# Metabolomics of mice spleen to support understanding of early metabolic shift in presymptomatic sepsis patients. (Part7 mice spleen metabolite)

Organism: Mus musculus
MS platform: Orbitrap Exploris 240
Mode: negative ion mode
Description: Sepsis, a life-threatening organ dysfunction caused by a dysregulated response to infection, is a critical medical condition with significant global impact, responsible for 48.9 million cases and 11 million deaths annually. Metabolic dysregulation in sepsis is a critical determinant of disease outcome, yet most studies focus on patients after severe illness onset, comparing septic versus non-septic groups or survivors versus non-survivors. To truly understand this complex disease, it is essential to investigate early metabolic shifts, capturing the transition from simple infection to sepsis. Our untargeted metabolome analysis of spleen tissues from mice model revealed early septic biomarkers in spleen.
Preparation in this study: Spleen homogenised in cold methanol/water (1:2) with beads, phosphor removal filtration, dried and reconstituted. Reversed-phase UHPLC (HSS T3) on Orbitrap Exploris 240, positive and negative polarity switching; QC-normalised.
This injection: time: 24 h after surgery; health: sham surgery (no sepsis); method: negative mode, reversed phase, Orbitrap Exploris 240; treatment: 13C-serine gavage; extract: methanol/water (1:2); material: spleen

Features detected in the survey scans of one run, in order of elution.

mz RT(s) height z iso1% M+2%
186.934 74 2.3e5 - - -
151.077 74 2.3e5 - - -
189.940 74 2.2e5 - - -
245.971 74 2.1e5 - - -
141.936 74 2.0e5 - - -
142.944 74 1.6e5 - - -
346.011 74 1.5e5 - - -
366.109 74 1.5e5 - - -
181.072 74 1.0e5 - - -
71.014 74 9.8e4 - - -
152.996 74 9.0e4 - - -
403.149 74 8.5e4 - - -
319.984 74 8.1e4 - - -
113.024 74 7.7e4 - - -
111.009 74 6.9e4 - - -
253.979 74 6.5e4 - - -
203.937 74 5.4e4 - - -
200.973 74 5.0e4 - - -
211.001 74 4.7e4 - - -
144.952 74 4.0e4 - - -
176.942 74 4.0e4 - - -
142.937 74 3.6e4 - - -
235.942 74 2.1e5 - - -
259.105 74 9.7e4 - - -
253.050 74 8.5e4 - - -
161.046 74 8.3e4 - - -
242.052 74 6.9e4 - - -
237.939 74 6.2e4 - - -
75.009 74 4.7e4 - - -
143.035 74 3.6e4 - - -
275.054 75 1.4e5 - - -
260.137 75 1.0e5 - - -
226.802 75 5.5e4 - - -
379.021 75 4.7e4 - - -
246.874 76 2.7e5 - - -
157.845 76 2.3e5 - - -
341.895 76 2.2e5 - - -
339.898 76 2.0e5 - - -
247.057 76 1.9e5 - - -
229.047 76 1.4e5 - - -
159.842 76 1.4e5 - - -
209.908 76 8.3e4 - - -
301.926 76 6.2e4 - - -
353.070 76 5.6e4 - - -
343.891 76 5.5e4 - - -
248.871 76 4.9e4 - - -
323.979 76 4.8e4 - - -
239.077 76 4.7e4 - - -
277.051 76 4.5e4 - - -
283.105 76 3.7e4 - - -
209.067 76 2.4e5 - - -
119.035 76 1.9e5 - - -
194.103 76 1.7e5 - - -
247.041 76 1.5e5 - - -
101.024 76 1.3e5 - - -
120.012 76 1.1e5 - - -
313.950 76 1.1e5 - - -
180.060 76 4.7e4 - - -
208.901 76 4.6e4 - - -
272.063 76 4.6e4 - - -
155.874 77 2.6e5 - - -
297.955 77 1.4e5 - - -
260.089 77 1.4e5 - - -
180.973 77 1.4e5 - - -
277.973 77 1.4e5 - - -
308.099 77 1.3e5 - - -
230.126 77 1.3e5 - - -
249.020 77 5.3e4 - - -
158.847 77 5.3e4 - - -
299.952 77 4.5e4 - - -
199.805 78 2.2e5 - - -
163.847 78 1.8e5 - - -
333.932 78 1.7e5 1 11 64
161.850 78 1.7e5 - - -
255.822 78 1.6e5 - - -
209.834 78 1.4e5 - - -
307.915 78 8.9e4 - - -
177.913 78 6.4e4 - - -
306.921 78 5.8e4 - - -
165.844 78 5.4e4 - - -
272.054 78 3.9e4 - - -
326.927 78 3.6e4 - - -
257.819 78 1.6e5 - - -
187.861 78 1.2e5 - - -
185.845 78 7.2e4 - - -
189.858 78 7.1e4 - - -
329.948 78 5.3e4 - - -
259.816 78 5.0e4 - - -
133.907 78 4.4e4 - - -
141.868 78 3.9e4 - - -
293.970 78 3.7e4 - - -
170.833 79 1.2e5 - - -
265.851 79 4.0e4 - - -
277.905 79 3.8e4 - - -
237.934 80 2.3e5 - - -
221.843 80 1.4e5 - - -
257.072 80 1.1e5 - - -
247.963 80 9.2e4 - - -
239.931 80 7.9e4 - - -
172.830 80 7.5e4 - - -
